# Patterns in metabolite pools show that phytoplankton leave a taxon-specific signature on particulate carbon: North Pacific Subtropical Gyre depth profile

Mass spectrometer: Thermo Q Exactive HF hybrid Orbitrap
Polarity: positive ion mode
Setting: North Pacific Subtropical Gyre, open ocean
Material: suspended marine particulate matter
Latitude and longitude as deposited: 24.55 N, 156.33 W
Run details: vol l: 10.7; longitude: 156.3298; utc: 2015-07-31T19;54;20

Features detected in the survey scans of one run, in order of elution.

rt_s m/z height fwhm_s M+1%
477 470.333 8.8e4 7 31
477 219.138 8.5e4 5 -
477 471.202 5.3e4 4 -
477 237.120 5.2e4 4 -
477 358.175 5.1e4 3 -
478 111.020 2.7e5 1 -
479 156.991 1.4e5 3 -
479 257.175 5.8e4 3 -
479 231.159 5.8e4 2 -
479 196.597 5.7e4 3 -
479 199.988 6.6e5 6 -
479 269.147 6.5e4 3 -
479 302.233 5.3e4 3 -
479 195.123 1.2e5 4 -
479 205.123 1.2e5 3 -
479 269.211 5.6e4 4 -
479 233.117 5.3e4 3 -
479 187.112 5.2e4 3 -
480 123.046 1.1e5 10 -
481 190.050 3.8e5 4 9
481 192.565 1.3e5 3 -
481 245.079 6.3e4 3 -
481 270.131 5.6e4 3 -
481 229.105 5.1e4 3 -
481 188.564 1.6e5 10 -
481 111.021 3.2e5 29 -
481 216.096 5.7e4 18 -
482 152.995 2.8e5 558 -
483 111.044 2.3e5 1 -
483 99.045 1.1e5 1 -
483 126.055 5.9e4 2 -
483 145.050 5.5e4 2 -
483 195.123 1.2e5 4 -
483 156.991 1.4e5 4 -
483 131.035 5.2e4 5 -
484 199.988 6.5e5 2 -
484 318.119 6.5e4 3 -
484 216.096 6.0e4 17 -
485 640.318 5.0e4 3 31
485 291.196 5.0e4 3 -
485 102.536 6.7e5 469 -
485 433.223 3.6e5 3 25
485 450.249 1.7e5 3 27
485 188.564 1.3e5 5 -
485 156.991 1.4e5 2 -
485 331.191 1.0e5 4 21
485 315.196 7.4e4 14 23
485 297.628 6.2e4 2 39
486 249.185 1.3e5 3 -
486 330.264 5.5e4 4 -
487 267.196 2.5e5 4 15
487 127.039 1.7e5 2 -
487 199.169 1.0e5 8 -
487 183.989 7.7e4 86 -
487 209.043 7.1e4 291 -
488 317.211 7.1e4 7 -
489 201.185 8.1e4 5 -
489 156.991 1.5e5 4 -
489 183.175 7.0e4 9 -
490 335.222 6.5e4 7 -
490 482.240 6.3e4 4 28
490 188.564 1.4e5 7 -
492 156.991 1.3e5 3 -
492 271.060 6.6e4 3 -
492 111.044 2.7e5 2 -
492 141.047 1.8e5 1 -
492 195.123 1.7e5 10 -
492 99.045 1.4e5 2 -
492 126.055 1.1e5 2 -
492 145.050 9.0e4 3 -
492 110.060 8.6e4 1 -
492 96.045 7.2e4 1 -
492 113.024 5.9e4 1 -
492 231.116 5.8e4 1 -
492 128.071 5.6e4 1 -
493 347.186 7.2e4 3 -
494 620.264 2.1e5 3 32
494 156.991 1.3e5 3 -
494 165.068 1.1e5 1 -
494 293.211 8.8e4 3 18
494 124.041 7.1e4 3 -
494 225.196 4.3e5 21 13
494 165.983 7.9e4 523 -
496 267.196 1.3e5 3 19
496 260.555 6.0e4 3 25
496 285.206 5.2e4 3 -
496 281.117 7.8e4 3 -
497 195.123 1.1e5 4 -
498 156.991 1.2e5 3 -
500 223.133 1.0e5 3 18
500 205.123 5.9e4 3 -
501 203.201 1.4e5 3 10
502 223.163 2.5e5 8 -
502 127.039 2.2e5 1 -
502 116.053 1.6e5 4 -
503 482.240 6.8e4 3 -
503 156.991 1.3e5 5 -
503 233.154 9.5e4 3 -
503 216.096 5.0e4 24 -
504 188.564 1.3e5 14 -
504 178.991 7.7e4 514 -
504 438.214 8.5e4 6 25
505 173.030 1.1e5 374 -
505 415.233 5.4e4 3 -
505 315.159 1.9e5 3 22
505 293.211 7.6e4 3 20
505 273.254 6.5e4 8 -
505 250.178 6.4e4 8 -
505 189.607 5.3e4 3 -
505 289.180 5.1e4 5 -
506 228.196 5.3e5 8 13
506 124.544 1.7e5 346 -
506 123.046 1.2e5 25 -
506 349.201 9.4e4 4 21
506 129.128 3.1e5 3 9
506 111.117 1.4e5 3 -
507 111.020 2.7e5 2 -
507 156.991 1.3e5 1 -
508 127.039 2.9e5 1 -
508 304.691 1.4e5 343 -
509 305.175 6.2e4 3 -
509 141.047 5.0e5 1 -
509 111.044 3.9e5 2 -
509 126.055 3.0e5 2 -
509 110.060 2.4e5 2 -
509 99.045 2.2e5 2 -
509 113.060 1.8e5 1 -
509 130.086 1.7e5 1 -
509 96.045 1.7e5 1 -
509 195.123 1.6e5 12 -
509 123.056 1.4e5 1 -
509 145.050 1.4e5 2 -
509 102.055 1.3e5 1 -
509 128.071 1.3e5 1 -
509 112.076 1.1e5 2 -
509 98.061 1.0e5 1 -
509 124.040 1.0e5 1 -
509 104.071 6.3e4 1 -
509 132.102 5.6e4 1 -
509 114.055 5.0e4 1 -
510 235.169 8.7e4 4 -
510 316.248 5.3e4 3 -
510 275.201 1.1e5 3 19
510 438.214 7.0e4 4 -
510 415.212 6.6e4 3 -
510 433.223 5.0e4 3 -
511 269.211 5.1e4 15 -
512 213.196 7.5e4 3 -
512 209.190 3.0e5 3 12
512 191.180 1.1e5 3 -
512 250.217 7.1e4 3 -
513 440.286 1.2e5 4 21
513 375.217 4.2e5 3 23
513 199.112 1.6e5 3 15
513 349.195 6.8e4 4 -
513 157.101 6.1e4 3 -
514 217.122 7.4e5 3 13
514 440.229 1.8e5 7 25
514 191.107 1.8e5 3 14
514 189.128 1.7e5 3 14
514 178.070 1.5e5 3 17
514 156.991 1.3e5 5 -
514 198.584 1.1e5 3 20
514 171.117 1.0e5 3 -
514 330.079 7.9e4 3 -
514 189.607 7.3e4 3 -
514 173.096 6.8e4 3 -
514 131.086 6.7e4 3 -
514 314.107 6.5e4 3 -
514 241.141 5.9e4 3 -
514 199.169 3.3e5 4 12
514 111.117 1.5e5 4 -
514 217.180 9.7e4 4 -
514 91.055 5.8e4 8 -
515 207.138 6.0e4 4 -
515 284.041 5.8e4 9 -
516 229.614 1.1e5 3 22
516 332.135 6.3e4 3 -
516 343.227 6.8e5 3 23
516 396.275 3.7e5 3 24
516 361.238 2.0e5 3 24
516 325.216 2.0e5 3 22
516 401.230 1.6e5 3 27
516 424.306 8.8e4 3 29
516 311.186 8.1e4 4 26
516 245.154 7.1e4 3 -
516 317.196 5.9e4 2 -
516 155.991 1.0e5 531 -
516 203.604 5.2e4 3 -
517 612.375 5.8e4 3 -
518 131.035 5.4e4 2 -
519 156.991 1.3e5 2 -
520 111.021 3.3e5 30 -
520 307.191 9.2e4 3 21
520 343.296 7.1e4 3 -
520 136.062 6.4e5 2 6
520 172.170 6.1e5 1 9
520 127.039 5.0e5 1 -
520 141.047 1.8e5 1 -
520 195.123 1.5e5 25 -
